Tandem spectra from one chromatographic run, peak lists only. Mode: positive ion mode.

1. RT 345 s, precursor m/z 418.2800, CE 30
strong (>30%): 59.060 88.112
medium (5-30%): 125.982 199.884 336.035 336.090

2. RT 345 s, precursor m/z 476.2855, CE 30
strong (>30%): 59.061 88.112 111.901 160.974 204.837 378.202

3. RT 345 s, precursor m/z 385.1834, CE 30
strong (>30%): 88.112 97.064 109.065 137.058

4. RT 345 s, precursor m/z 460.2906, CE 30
strong (>30%): 88.112 119.086 123.854 135.081 190.788 409.715

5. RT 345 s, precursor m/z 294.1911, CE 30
strong (>30%): 242.973

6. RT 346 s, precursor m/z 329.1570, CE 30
strong (>30%): 62.951 93.946 123.080 202.768

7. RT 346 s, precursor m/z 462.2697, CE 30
strong (>30%): 59.060 88.112 97.065 263.164 403.216

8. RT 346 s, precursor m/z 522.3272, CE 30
strong (>30%): 59.060 88.112 97.065 120.997

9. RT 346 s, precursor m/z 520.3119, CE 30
strong (>30%): 58.481 88.112 112.333 115.761 166.709 189.670

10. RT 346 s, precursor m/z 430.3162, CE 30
strong (>30%): 88.112
medium (5-30%): 82.385 167.058 232.747

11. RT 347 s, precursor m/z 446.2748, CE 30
strong (>30%): 55.012 59.060 64.085 88.112 102.128

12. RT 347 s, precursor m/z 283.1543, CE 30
strong (>30%): 64.993 80.936 104.992 123.081 168.790

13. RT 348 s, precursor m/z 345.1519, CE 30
strong (>30%): 87.124 88.112 124.871 189.168

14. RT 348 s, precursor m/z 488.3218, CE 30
strong (>30%): 59.060 88.112
medium (5-30%): 77.978 279.244

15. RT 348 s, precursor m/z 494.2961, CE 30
strong (>30%): 59.060 88.112 99.045 474.458

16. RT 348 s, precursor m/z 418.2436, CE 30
strong (>30%): 74.096 88.112 97.064
medium (5-30%): 270.097 351.162

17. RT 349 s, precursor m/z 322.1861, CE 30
strong (>30%): 95.355 105.100 130.143

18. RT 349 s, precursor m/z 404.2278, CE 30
strong (>30%): 88.112
medium (5-30%): 60.204 99.803

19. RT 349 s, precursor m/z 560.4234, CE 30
strong (>30%): 88.112
weak (<5%): 65.002

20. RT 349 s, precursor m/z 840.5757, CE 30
strong (>30%): 184.073
weak (<5%): 185.076 299.234 568.277

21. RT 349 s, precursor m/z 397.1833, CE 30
strong (>30%): 59.060 65.665 100.796 149.341 220.790

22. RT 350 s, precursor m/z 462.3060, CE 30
strong (>30%): 59.060 88.112 99.044 275.101
medium (5-30%): 102.127 183.217

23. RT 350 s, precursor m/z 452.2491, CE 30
strong (>30%): 88.112 89.060 99.044 133.086 234.879 373.947

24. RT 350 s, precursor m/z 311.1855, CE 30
strong (>30%): 55.979 81.888 221.075 223.259

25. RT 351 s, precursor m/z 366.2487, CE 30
strong (>30%): 70.313 75.107 111.705 115.769 119.521 123.081 257.336 358.731

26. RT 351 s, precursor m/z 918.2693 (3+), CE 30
strong (>30%): 918.269
medium (5-30%): 202.108 285.181 285.808 385.269 476.319 476.820 517.355 568.362 617.907 658.948 759.501 759.996 790.182 817.545 817.878 884.903 1151.722 1152.743 1434.921 1435.886 1798.118

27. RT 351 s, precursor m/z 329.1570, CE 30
strong (>30%): 88.112 123.081 158.113 183.064 216.216 255.122

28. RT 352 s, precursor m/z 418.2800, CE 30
strong (>30%): 74.097 88.112 97.065 102.127 362.197

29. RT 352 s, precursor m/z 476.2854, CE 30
strong (>30%): 59.060 61.023 88.112 94.910 157.908 167.141 263.789

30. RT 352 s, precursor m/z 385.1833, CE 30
strong (>30%): 64.006 88.112 97.065 109.065 111.098 123.041

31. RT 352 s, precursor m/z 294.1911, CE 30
strong (>30%): 51.003 84.029 115.075 162.146

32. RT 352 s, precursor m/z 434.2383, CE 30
strong (>30%): 88.112
medium (5-30%): 55.537 59.060 72.483 74.096 76.167 107.699 113.156

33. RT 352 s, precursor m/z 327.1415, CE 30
strong (>30%): 56.931 71.929 81.081 90.085 94.870 98.119 102.128 103.021 118.870 125.951 136.900 138.156 152.123 167.958 179.207 186.781 187.840 203.876 225.770 237.181 244.018 315.015

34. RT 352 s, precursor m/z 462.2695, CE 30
strong (>30%): 59.060 88.112 97.065 102.127 271.848 429.798
medium (5-30%): 92.114 94.911 111.045 113.058

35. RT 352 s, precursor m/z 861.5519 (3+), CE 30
strong (>30%): 216.123 861.554
medium (5-30%): 184.074 202.107 285.182 298.200 485.287 533.331 574.376 617.901 675.417 723.146 789.855 790.517 1051.661 1143.222 1143.740 1152.747 1199.747 1200.247 1200.748 1265.740

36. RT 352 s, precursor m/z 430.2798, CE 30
strong (>30%): 88.112 102.127
medium (5-30%): 62.994 345.339

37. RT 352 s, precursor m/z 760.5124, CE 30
strong (>30%): 184.073 293.212 619.488
medium (5-30%): 122.013 122.114 290.269 304.961 399.737 443.253 505.852 689.219 690.595

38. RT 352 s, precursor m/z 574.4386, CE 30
strong (>30%): 102.127
medium (5-30%): 103.606
weak (<5%): 151.221 193.090 422.962

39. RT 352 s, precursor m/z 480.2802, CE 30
strong (>30%): 53.386 69.526 81.448 88.112 92.076 95.411 117.496

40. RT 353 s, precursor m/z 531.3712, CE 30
strong (>30%): 59.060
medium (5-30%): 73.065 192.835 230.946

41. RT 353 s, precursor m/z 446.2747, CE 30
strong (>30%): 88.111
medium (5-30%): 70.455 99.647 110.126 165.236

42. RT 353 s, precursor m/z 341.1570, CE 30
strong (>30%): 73.092 97.065 169.888 341.157

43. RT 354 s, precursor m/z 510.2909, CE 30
strong (>30%): 75.515 88.112

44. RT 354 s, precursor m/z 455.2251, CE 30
strong (>30%): 57.998 59.060 224.075 241.132 278.739

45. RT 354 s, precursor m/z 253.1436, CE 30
strong (>30%): 90.828 166.872 183.075

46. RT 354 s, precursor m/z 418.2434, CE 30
strong (>30%): 74.096 88.112 95.103 100.051 105.036 146.152 157.822 166.143 351.091

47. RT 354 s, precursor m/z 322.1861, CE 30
strong (>30%): 70.597 71.922 283.569

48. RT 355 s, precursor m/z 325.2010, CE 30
strong (>30%): 55.085 61.247 93.435 130.423 141.323 159.299

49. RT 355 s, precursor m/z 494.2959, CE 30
strong (>30%): 57.066 66.034 123.080 223.112

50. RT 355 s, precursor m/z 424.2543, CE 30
strong (>30%): 56.962 84.907 89.060 101.060 105.997 295.248 358.179

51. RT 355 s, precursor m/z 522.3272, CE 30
strong (>30%): 68.302 69.999 76.561 82.502 88.112 115.076 236.464

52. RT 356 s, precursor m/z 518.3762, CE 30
strong (>30%): 88.112 102.127 123.117 361.191 417.258 451.160

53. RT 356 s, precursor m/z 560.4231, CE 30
strong (>30%): 88.112
medium (5-30%): 102.816

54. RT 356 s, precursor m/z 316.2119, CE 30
strong (>30%): 88.112 102.091 111.044 316.214

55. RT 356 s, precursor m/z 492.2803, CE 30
strong (>30%): 59.060 88.112 102.128 123.080 410.181

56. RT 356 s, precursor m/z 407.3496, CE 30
strong (>30%): 59.060 407.350
medium (5-30%): 99.045 123.080 178.893 342.011

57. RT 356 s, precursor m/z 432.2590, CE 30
strong (>30%): 88.112
medium (5-30%): 56.818 80.786 93.257 119.085 275.752

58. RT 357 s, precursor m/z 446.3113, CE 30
strong (>30%): 59.061 88.112 102.128
medium (5-30%): 344.984

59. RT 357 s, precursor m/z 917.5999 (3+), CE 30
strong (>30%): 917.603
medium (5-30%): 202.107 284.186 285.182 385.271 476.815 517.360 617.908 658.951 759.497 759.999 790.178 817.212 817.550 817.872 1143.221 1151.739 1152.749 1285.325 1285.840 1434.931 1435.923

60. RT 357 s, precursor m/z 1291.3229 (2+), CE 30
strong (>30%): 216.122 1292.831
medium (5-30%): 184.170 202.107 284.187 285.181 298.203 302.197 367.261 385.270 467.347 485.286 499.304 568.365 782.479 999.645 1043.674 1051.641 1141.249 1185.259 1293.318 2002.289

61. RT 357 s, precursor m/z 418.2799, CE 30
strong (>30%): 59.060 88.112 102.127 123.082 184.060 402.272

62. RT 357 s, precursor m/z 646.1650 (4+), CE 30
strong (>30%): 202.107 216.123 284.187 325.724 334.728 567.365 646.169
medium (5-30%): 284.684 285.184 391.745 426.272 476.317 485.290 506.664 533.335 544.680 545.011 568.361 593.138 718.470 768.468 868.555

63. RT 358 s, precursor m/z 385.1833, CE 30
strong (>30%): 88.112 97.065 123.043 125.096 255.120

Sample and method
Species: Caenorhabditis elegans
Acquired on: Thermo Orbitrap ID-X Tribrid
Method: positive mode lipidomics, C18
Time: day 1 adult
Medium: NGM plates with OP50, 51 mM NaCl
Material: whole worms (day 1 adults)
Genotype: osm-8(dr170) mutant
Sample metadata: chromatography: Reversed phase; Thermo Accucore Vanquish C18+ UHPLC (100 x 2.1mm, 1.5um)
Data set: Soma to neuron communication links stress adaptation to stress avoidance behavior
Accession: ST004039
